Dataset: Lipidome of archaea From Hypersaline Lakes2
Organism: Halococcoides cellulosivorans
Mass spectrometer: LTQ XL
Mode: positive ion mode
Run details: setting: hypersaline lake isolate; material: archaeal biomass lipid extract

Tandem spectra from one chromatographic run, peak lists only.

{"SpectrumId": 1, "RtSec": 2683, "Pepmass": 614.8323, "mz": [221.1999, 251.8103, 481.0272, 481.9750, 584.1822, 606.1995, 607.1974], "intensity": [4, 6, 33, 6, 4, 100, 18]}

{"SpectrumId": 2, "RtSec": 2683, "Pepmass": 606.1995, "mz": [177.1975, 199.2187, 207.8613, 221.1393, 243.2408, 251.9081, 265.1939, 273.7356, 309.2257, 354.8755, 376.9679, 383.3502, 398.8498, 420.9352, 428.2195, 472.3283, 473.0603, 480.9894, 562.2679, 584.1477], "intensity": [8, 8, 8, 15, 4, 20, 8, 11, 5, 10, 15, 9, 7, 4, 4, 16, 5, 100, 5, 17]}

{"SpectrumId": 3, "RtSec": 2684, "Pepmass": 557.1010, "mz": [133.0935, 177.0887, 199.2110, 207.7911, 221.1696, 243.2739, 251.7253, 265.2438, 273.8218, 285.3214, 295.6936, 305.7802, 327.6661, 329.3685, 349.7971, 371.6515, 393.7020, 415.2438, 436.7944, 450.3063, 451.0246, 459.0055, 459.9571, 513.1592, 534.9033, 535.5888, 547.1630, 548.3989], "intensity": [14, 13, 7, 12, 16, 8, 30, 13, 14, 12, 12, 11, 28, 13, 19, 22, 5, 5, 7, 33, 8, 100, 7, 19, 17, 5, 5, 8]}

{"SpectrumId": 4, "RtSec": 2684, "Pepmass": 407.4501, "mz": [360.4153, 361.4439], "intensity": [100, 23]}

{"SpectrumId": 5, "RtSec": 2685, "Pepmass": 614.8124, "mz": [251.7890, 273.9122, 376.9962, 472.2103, 481.0880, 562.8817, 584.3720, 606.1131, 607.1761], "intensity": [6, 6, 5, 4, 40, 4, 5, 100, 15]}

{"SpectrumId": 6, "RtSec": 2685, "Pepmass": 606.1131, "mz": [177.1890, 221.2576, 229.8470, 243.2437, 265.2797, 317.8148, 339.1984, 355.0558, 376.8738, 383.3032, 398.8421, 420.7527, 472.2604, 472.8767, 481.0703, 561.9442, 584.2437], "intensity": [8, 15, 17, 5, 6, 5, 7, 9, 13, 6, 4, 5, 15, 9, 100, 12, 15]}

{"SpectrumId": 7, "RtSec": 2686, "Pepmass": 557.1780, "mz": [133.1204, 199.1616, 221.1980, 229.8247, 243.1553, 265.2378, 273.7956, 305.8000, 309.2985, 327.9095, 329.1464, 329.8599, 339.9387, 349.8094, 353.2692, 371.7419, 393.6867, 394.3542, 397.3931, 414.8933, 415.8216, 450.4281, 458.8024, 459.5542, 503.5332, 512.9079, 513.5579, 534.9724], "intensity": [15, 6, 19, 25, 12, 10, 24, 20, 5, 39, 16, 4, 8, 21, 10, 23, 10, 8, 5, 7, 6, 53, 100, 39, 5, 15, 4, 28]}

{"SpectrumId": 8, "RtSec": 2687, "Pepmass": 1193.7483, "mz": [307.3195, 309.0757, 353.1245, 355.2436, 363.7305, 397.4828, 485.5038, 529.4044, 573.4750, 617.3996, 661.5123, 662.5746, 691.8633, 705.3087, 736.7999, 749.6885, 779.4686, 838.4424, 867.6210, 943.6890, 944.6733, 955.7158, 973.6679, 1017.7283, 1105.6257, 1106.5042, 1149.4993, 1150.7007], "intensity": [33, 32, 33, 17, 20, 43, 38, 43, 97, 55, 100, 29, 20, 25, 15, 40, 18, 16, 33, 89, 17, 26, 37, 16, 91, 17, 67, 37]}

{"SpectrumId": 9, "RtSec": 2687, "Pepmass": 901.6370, "mz": [249.1415, 869.7051, 870.7516, 883.5952, 884.6656], "intensity": [21, 45, 16, 100, 39]}

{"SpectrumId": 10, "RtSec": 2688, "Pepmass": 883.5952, "mz": [217.0868, 231.1386, 249.0041, 357.4106, 435.3744, 449.3369, 450.5032, 529.4073, 530.4645, 585.4261, 586.4766, 603.3588, 604.4312, 851.6846], "intensity": [7, 20, 100, 8, 4, 9, 5, 78, 6, 65, 15, 21, 4, 6]}

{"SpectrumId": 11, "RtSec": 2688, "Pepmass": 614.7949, "mz": [251.7958, 377.6723, 481.0871, 562.2949, 584.2126, 606.1698, 607.1511], "intensity": [6, 4, 34, 6, 5, 100, 14]}

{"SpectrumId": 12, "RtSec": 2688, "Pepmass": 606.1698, "mz": [133.1438, 177.1817, 199.2188, 243.1798, 251.7799, 265.1880, 273.7486, 309.3434, 317.7260, 339.3931, 353.3843, 354.8749, 376.9702, 383.4299, 397.2747, 398.7394, 420.8756, 472.2243, 472.9718, 481.0694, 481.8386, 561.9722, 584.1762], "intensity": [7, 11, 7, 7, 21, 7, 15, 5, 5, 6, 5, 11, 13, 5, 5, 5, 7, 19, 9, 100, 4, 16, 8]}

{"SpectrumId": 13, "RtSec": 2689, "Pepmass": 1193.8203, "mz": [309.2275, 353.1272, 383.3176, 397.4398, 427.0590, 441.3295, 469.3817, 485.3351, 487.4391, 529.3407, 573.3501, 617.6035, 661.4777, 691.4005, 705.5456, 823.5814, 837.5941, 855.6319, 881.6557, 885.7298, 943.5759, 944.6949, 1017.6926, 1087.6761, 1105.7312, 1106.9768, 1149.7151, 1150.8812], "intensity": [76, 23, 26, 35, 21, 41, 19, 42, 20, 78, 100, 28, 25, 21, 69, 36, 26, 20, 30, 21, 50, 22, 47, 57, 63, 30, 38, 28]}

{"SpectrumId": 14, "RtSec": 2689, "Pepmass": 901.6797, "mz": [249.1247, 869.6131, 870.6929, 883.6399, 884.6700], "intensity": [20, 42, 17, 100, 38]}

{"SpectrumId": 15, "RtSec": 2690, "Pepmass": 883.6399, "mz": [216.9924, 231.0266, 249.0752, 449.5325, 529.4540, 530.4165, 571.2537, 585.3705, 586.5132, 603.4764, 604.5770], "intensity": [4, 21, 100, 8, 79, 12, 9, 53, 11, 27, 6]}

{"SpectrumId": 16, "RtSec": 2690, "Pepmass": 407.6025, "mz": [360.4311, 361.4386], "intensity": [100, 25]}

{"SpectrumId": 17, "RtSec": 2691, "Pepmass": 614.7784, "mz": [251.8127, 480.8500, 481.5519, 606.1483, 607.2021], "intensity": [5, 20, 15, 100, 11]}

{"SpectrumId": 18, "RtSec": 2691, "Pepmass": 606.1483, "mz": [221.2033, 229.8091, 243.2898, 251.7886, 265.1051, 273.8026, 295.8027, 309.2107, 332.8379, 339.3595, 353.2713, 355.0365, 376.8728, 383.4164, 398.7422, 436.9884, 472.5572, 480.9541, 482.0315, 561.9948, 583.9292, 591.4090], "intensity": [13, 14, 4, 8, 9, 14, 9, 5, 4, 8, 5, 11, 19, 5, 7, 5, 21, 100, 4, 13, 10, 6]}

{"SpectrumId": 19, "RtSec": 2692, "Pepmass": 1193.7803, "mz": [265.2094, 309.2047, 339.3768, 353.3499, 383.4710, 397.4302, 441.4548, 469.5063, 471.7671, 485.3659, 513.5190, 529.3718, 573.3170, 617.5003, 647.5261, 661.6273, 705.5187, 749.4096, 753.4570, 855.9874, 899.4886, 943.4461, 944.6126, 1017.7603, 1041.6698, 1043.4633, 1105.9331, 1173.0988], "intensity": [69, 62, 49, 61, 56, 37, 52, 33, 28, 34, 27, 42, 71, 45, 37, 100, 41, 76, 26, 31, 30, 33, 32, 39, 26, 44, 69, 31]}

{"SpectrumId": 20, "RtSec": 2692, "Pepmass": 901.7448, "mz": [249.0109, 869.6696, 870.6877, 883.6556, 884.6605], "intensity": [21, 50, 17, 100, 47]}

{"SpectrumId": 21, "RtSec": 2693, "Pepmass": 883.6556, "mz": [216.9974, 231.0782, 249.1328, 355.3223, 357.3934, 435.4474, 449.4604, 491.3946, 529.4152, 530.3467, 571.4024, 585.3508, 586.4222, 603.3643, 852.5942], "intensity": [8, 18, 100, 5, 10, 8, 9, 6, 74, 11, 5, 68, 17, 22, 5]}

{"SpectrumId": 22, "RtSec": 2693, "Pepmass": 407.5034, "mz": [360.4000, 361.4156], "intensity": [100, 22]}

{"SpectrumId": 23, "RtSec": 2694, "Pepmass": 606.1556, "mz": [177.1704, 229.7401, 243.1981, 251.7581, 265.1305, 295.7869, 339.2521, 354.9287, 376.7500, 398.8477, 420.7451, 472.5647, 480.9710, 482.0374, 562.1129, 584.0623], "intensity": [10, 10, 8, 12, 6, 7, 7, 10, 8, 6, 5, 16, 100, 5, 18, 8]}

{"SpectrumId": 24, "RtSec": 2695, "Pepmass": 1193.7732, "mz": [265.2616, 309.1676, 309.9640, 337.4086, 339.3478, 353.3017, 383.2972, 399.3763, 441.3544, 485.5211, 529.2562, 559.3997, 573.2849, 617.2580, 619.5320, 647.6227, 749.3974, 753.6051, 841.8578, 929.6370, 943.6631, 944.5757, 955.3807, 1061.7571, 1105.8879, 1106.8429, 1149.7543, 1150.5393], "intensity": [23, 78, 22, 42, 55, 39, 49, 20, 100, 34, 51, 39, 20, 41, 23, 26, 47, 25, 35, 20, 60, 22, 19, 46, 64, 45, 38, 42]}

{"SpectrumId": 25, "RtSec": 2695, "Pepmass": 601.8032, "mz": [251.8393, 341.8431, 364.0213, 406.3954, 481.0850, 482.0876, 571.1586, 583.2552, 584.3484, 585.1994, 590.8679, 591.7388, 593.0117, 593.7223], "intensity": [5, 5, 6, 19, 20, 5, 4, 5, 4, 4, 6, 4, 100, 51]}

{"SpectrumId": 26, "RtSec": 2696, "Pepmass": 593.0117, "mz": [133.1406, 177.1231, 207.7759, 243.1921, 251.8916, 265.3229, 273.9155, 295.6841, 309.3281, 313.3589, 317.8812, 319.7378, 320.3515, 341.8683, 353.3039, 357.3545, 363.9228, 385.8468, 397.3854, 419.5033, 459.1770, 472.5439, 480.8592, 547.6970, 549.0275, 570.8355, 571.7220, 582.7753], "intensity": [19, 21, 19, 16, 35, 22, 29, 20, 13, 23, 10, 10, 7, 49, 8, 27, 52, 30, 10, 8, 14, 37, 100, 8, 31, 16, 14, 8]}

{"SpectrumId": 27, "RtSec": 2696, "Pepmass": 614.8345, "mz": [177.1336, 221.2346, 251.8557, 273.8303, 355.0208, 377.1058, 383.3151, 481.1082, 481.9940, 562.1584, 584.2931, 597.6417, 605.8908, 606.6907], "intensity": [4, 4, 6, 6, 4, 8, 5, 45, 5, 8, 6, 6, 100, 64]}

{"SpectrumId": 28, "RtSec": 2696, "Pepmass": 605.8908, "mz": [133.1507, 229.7579, 265.3143, 273.8153, 309.3427, 354.6690, 376.8986, 383.1594, 398.8615, 420.7932, 472.2693, 481.0526, 482.0229, 561.9199, 564.5635, 584.1755, 591.2484], "intensity": [7, 14, 7, 17, 5, 8, 12, 9, 6, 7, 21, 100, 4, 10, 4, 18, 10]}

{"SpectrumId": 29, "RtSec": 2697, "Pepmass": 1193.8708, "mz": [309.2202, 339.3727, 353.2786, 383.3452, 397.3792, 441.4531, 485.4261, 529.1981, 559.3163, 573.2956, 603.4158, 617.4557, 618.1653, 629.4558, 661.4365, 709.6260, 793.4139, 797.7537, 823.8801, 909.5323, 925.7622, 943.6951, 1017.8547, 1061.6101, 1104.4365, 1105.8921, 1149.8533, 1151.0076], "intensity": [72, 34, 43, 31, 86, 38, 45, 42, 37, 100, 38, 29, 29, 28, 41, 34, 26, 25, 26, 39, 30, 34, 25, 34, 24, 77, 44, 51]}

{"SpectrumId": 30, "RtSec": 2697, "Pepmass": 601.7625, "mz": [341.8271, 363.9174, 385.7442, 406.4248, 481.0304, 571.1602, 583.3169, 584.2596, 591.2199, 592.9688, 593.6950], "intensity": [4, 5, 5, 15, 22, 4, 4, 5, 7, 100, 50]}

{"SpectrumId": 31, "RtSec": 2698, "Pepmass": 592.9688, "mz": [177.1938, 221.1265, 243.2743, 251.7526, 265.2419, 274.2662, 287.3010, 295.8021, 313.3842, 319.8946, 341.8528, 357.2858, 363.7876, 385.8538, 407.9713, 419.4679, 436.7245, 472.5643, 480.8064, 481.4749, 549.2044, 564.4014, 568.6551, 570.9427, 571.6636, 577.3102], "intensity": [14, 26, 11, 25, 12, 6, 5, 13, 16, 24, 43, 11, 22, 17, 11, 7, 6, 32, 100, 38, 22, 5, 5, 12, 9, 6]}

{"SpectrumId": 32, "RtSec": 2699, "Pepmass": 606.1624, "mz": [199.2344, 221.1608, 251.7139, 265.1599, 273.7306, 353.3857, 354.8218, 376.9683, 383.3133, 398.9345, 472.2558, 472.9007, 481.0186, 562.1179, 584.0053], "intensity": [7, 16, 14, 6, 8, 5, 15, 8, 9, 6, 17, 4, 100, 15, 8]}

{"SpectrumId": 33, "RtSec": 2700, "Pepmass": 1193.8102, "mz": [309.3051, 311.3080, 355.3179, 383.2795, 397.3171, 459.4363, 469.5334, 485.4944, 573.5647, 617.4119, 647.2365, 661.6295, 689.6135, 705.5694, 749.5750, 779.6092, 841.5667, 855.7706, 929.5952, 943.6206, 944.6871, 973.5236, 1017.8582, 1061.8491, 1087.4248, 1105.7134, 1149.7380, 1150.8081], "intensity": [38, 20, 30, 48, 65, 47, 33, 31, 23, 19, 27, 26, 29, 53, 47, 35, 24, 26, 41, 54, 20, 24, 36, 26, 27, 42, 100, 42]}

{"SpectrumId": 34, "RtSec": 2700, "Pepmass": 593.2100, "mz": [177.0721, 199.2230, 221.1057, 229.7796, 265.2357, 273.8165, 296.0912, 309.1356, 313.3396, 319.7648, 341.8239, 353.2553, 357.3051, 363.9732, 385.7568, 397.4454, 408.0642, 428.1762, 429.6883, 436.8512, 458.9616, 472.3326, 480.8071, 481.5274, 549.0742, 571.1389, 577.3740], "intensity": [12, 7, 15, 18, 8, 13, 4, 6, 13, 11, 28, 6, 16, 27, 8, 4, 8, 8, 8, 6, 5, 22, 100, 23, 26, 27, 4]}

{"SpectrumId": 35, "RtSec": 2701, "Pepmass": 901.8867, "mz": [249.0394, 869.7109, 870.7164, 883.6655, 884.6934], "intensity": [20, 40, 18, 100, 44]}

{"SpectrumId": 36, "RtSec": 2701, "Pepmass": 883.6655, "mz": [231.0925, 248.9977, 250.0076, 355.2820, 449.3324, 529.3547, 530.3345, 571.4826, 585.4559, 586.5483, 603.4884, 604.2847, 635.5873, 851.6135], "intensity": [14, 100, 5, 5, 10, 88, 15, 6, 65, 11, 20, 6, 4, 7]}

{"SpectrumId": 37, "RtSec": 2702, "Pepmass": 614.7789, "mz": [251.8189, 377.0555, 480.9169, 481.5491, 562.1324, 606.1118, 607.1671], "intensity": [4, 6, 19, 16, 5, 100, 7]}

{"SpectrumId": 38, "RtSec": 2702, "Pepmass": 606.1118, "mz": [133.1086, 177.2310, 207.7755, 221.2823, 228.7749, 251.7918, 265.2413, 273.7593, 295.8712, 354.8330, 376.8796, 383.3479, 419.2238, 420.8139, 437.0034, 472.5002, 480.9458, 481.9598, 562.1653, 583.8678], "intensity": [6, 10, 8, 18, 4, 15, 6, 8, 5, 11, 17, 7, 4, 6, 5, 20, 100, 8, 13, 11]}

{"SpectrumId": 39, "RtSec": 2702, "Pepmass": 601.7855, "mz": [273.8404, 363.8166, 385.9042, 406.4627, 407.6563, 481.1668, 549.1301, 571.3187, 584.3227, 592.9612, 593.6316], "intensity": [6, 5, 5, 10, 6, 30, 6, 5, 4, 100, 62]}

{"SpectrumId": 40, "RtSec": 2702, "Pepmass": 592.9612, "mz": [133.1221, 177.1494, 199.1580, 221.1941, 251.8126, 265.1169, 273.7678, 309.2649, 313.2520, 319.7340, 341.9196, 353.2831, 357.3540, 363.7634, 364.4195, 385.9272, 407.9801, 419.3821, 459.0846, 472.2328, 472.9147, 480.8471, 481.5089, 549.2239, 564.5087, 570.8250, 571.5431, 577.2684], "intensity": [16, 17, 11, 24, 24, 13, 27, 13, 14, 11, 34, 5, 15, 30, 9, 18, 9, 5, 6, 16, 10, 100, 46, 20, 5, 12, 8, 8]}

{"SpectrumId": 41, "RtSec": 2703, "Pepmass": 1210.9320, "mz": [265.1788, 309.3104, 339.3836, 353.3242, 383.3568, 441.3602, 485.3704, 529.3594, 573.4431, 793.5092, 1191.6877, 1193.2163, 1193.8657, 1194.8770], "intensity": [5, 4, 6, 6, 5, 4, 5, 5, 5, 4, 7, 11, 100, 66]}

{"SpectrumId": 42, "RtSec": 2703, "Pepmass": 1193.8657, "mz": [265.2844, 309.3811, 311.2979, 339.3629, 353.3230, 383.2900, 397.3132, 426.9200, 441.3004, 486.3742, 487.4353, 529.4347, 573.5110, 617.4781, 661.4141, 662.3859, 663.3651, 705.5837, 749.7719, 753.5823, 793.2740, 867.6335, 943.4572, 994.4732, 1061.7888, 1088.0106, 1105.7252, 1149.7491], "intensity": [44, 63, 34, 38, 30, 36, 98, 34, 34, 43, 27, 55, 51, 39, 47, 39, 34, 30, 67, 76, 27, 36, 70, 37, 36, 30, 67, 100]}

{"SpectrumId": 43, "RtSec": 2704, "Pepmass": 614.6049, "mz": [177.2207, 221.2360, 229.8213, 354.9452, 376.9397, 398.8727, 481.0755, 482.0483, 562.6922, 584.3561, 597.2884, 605.9164, 606.6534], "intensity": [5, 4, 5, 5, 9, 8, 52, 6, 4, 7, 5, 100, 44]}

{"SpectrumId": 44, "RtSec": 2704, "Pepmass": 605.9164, "mz": [133.1017, 177.1971, 199.2000, 221.2370, 229.8340, 243.2774, 265.3202, 273.8200, 309.3629, 317.8093, 339.2535, 353.2684, 354.7056, 355.3191, 376.9832, 383.3223, 397.2923, 398.7769, 420.7826, 436.7493, 472.4915, 481.0713, 561.9264, 562.7302, 564.4230, 584.0638, 591.5643], "intensity": [8, 10, 6, 21, 21, 12, 9, 22, 7, 6, 10, 6, 5, 7, 14, 11, 5, 5, 9, 5, 29, 100, 7, 9, 4, 21, 4]}

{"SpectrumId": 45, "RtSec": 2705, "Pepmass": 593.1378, "mz": [133.1522, 177.1823, 199.2404, 221.1564, 243.2597, 251.7227, 265.2072, 273.6995, 309.2992, 317.9289, 319.8756, 339.7893, 341.8616, 353.2309, 357.2022, 363.3383, 363.9754, 385.9849, 407.8712, 436.3672, 472.4628, 480.8511, 481.4638, 482.1738, 549.1473, 570.9081, 571.5878, 584.5424], "intensity": [8, 16, 9, 26, 12, 30, 12, 22, 5, 5, 21, 5, 37, 6, 18, 6, 21, 17, 15, 5, 36, 100, 23, 5, 30, 21, 12, 4]}

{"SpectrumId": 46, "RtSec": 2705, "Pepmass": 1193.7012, "mz": [273.3301, 353.3762, 399.4654, 441.5409, 471.3868, 485.3913, 573.1107, 603.5479, 647.3098, 661.5528, 691.5497, 705.6453, 749.4065, 823.3474, 865.6902, 867.3830, 929.6535, 943.7483, 953.8425, 973.3897, 1000.5727, 1042.9775, 1043.8080, 1061.7170, 1105.9681, 1106.9316, 1149.8916, 1151.0750], "intensity": [26, 56, 27, 24, 32, 42, 28, 29, 28, 36, 28, 41, 77, 25, 28, 56, 60, 100, 22, 38, 43, 26, 23, 28, 34, 40, 25, 48]}

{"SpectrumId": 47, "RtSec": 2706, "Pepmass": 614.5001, "mz": [133.1556, 177.2037, 221.1980, 273.8666, 295.7874, 317.7682, 339.3391, 377.0230, 383.2812, 398.9358, 421.0092, 481.1079, 482.0879, 562.1254, 583.9335, 584.6089, 597.6164, 605.9318, 606.5666, 607.2123], "intensity": [4, 5, 5, 9, 9, 6, 4, 9, 5, 8, 7, 53, 6, 7, 4, 5, 6, 100, 28, 8]}

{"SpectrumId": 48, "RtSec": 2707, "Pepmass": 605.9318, "mz": [133.0979, 177.1987, 199.2565, 221.2105, 229.8076, 243.1939, 251.8252, 273.8154, 295.7058, 317.7950, 332.7906, 354.7026, 376.9603, 383.1991, 397.3476, 398.8839, 420.8918, 436.9992, 472.3124, 473.1010, 480.9118, 561.9428, 562.7071, 584.0901, 591.4415], "intensity": [10, 11, 6, 15, 16, 7, 18, 9, 12, 14, 4, 7, 27, 6, 5, 4, 5, 5, 18, 5, 100, 8, 10, 9, 7]}

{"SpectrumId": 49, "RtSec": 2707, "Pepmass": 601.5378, "mz": [363.9315, 480.8897, 549.1930, 593.1700, 594.1356], "intensity": [5, 15, 5, 100, 7]}

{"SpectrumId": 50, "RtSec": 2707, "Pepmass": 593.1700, "mz": [177.1426, 221.2814, 243.1893, 251.8586, 265.2755, 273.6949, 295.8239, 319.7436, 339.9616, 342.0706, 353.2544, 363.8047, 385.8790, 407.7549, 427.9905, 436.7610, 459.0395, 472.4479, 481.0088, 481.8606, 527.1653, 540.1024, 549.0739, 564.4585, 571.0929], "intensity": [11, 16, 7, 17, 10, 13, 9, 10, 4, 26, 6, 23, 11, 6, 5, 4, 5, 25, 100, 6, 5, 5, 27, 4, 16]}

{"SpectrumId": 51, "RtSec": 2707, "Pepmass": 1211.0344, "mz": [309.2959, 339.3293, 353.2505, 397.3048, 529.4824, 573.4888, 617.5276, 1191.8347, 1193.2855, 1193.9143, 1194.8553], "intensity": [6, 5, 4, 5, 4, 5, 4, 5, 19, 100, 59]}
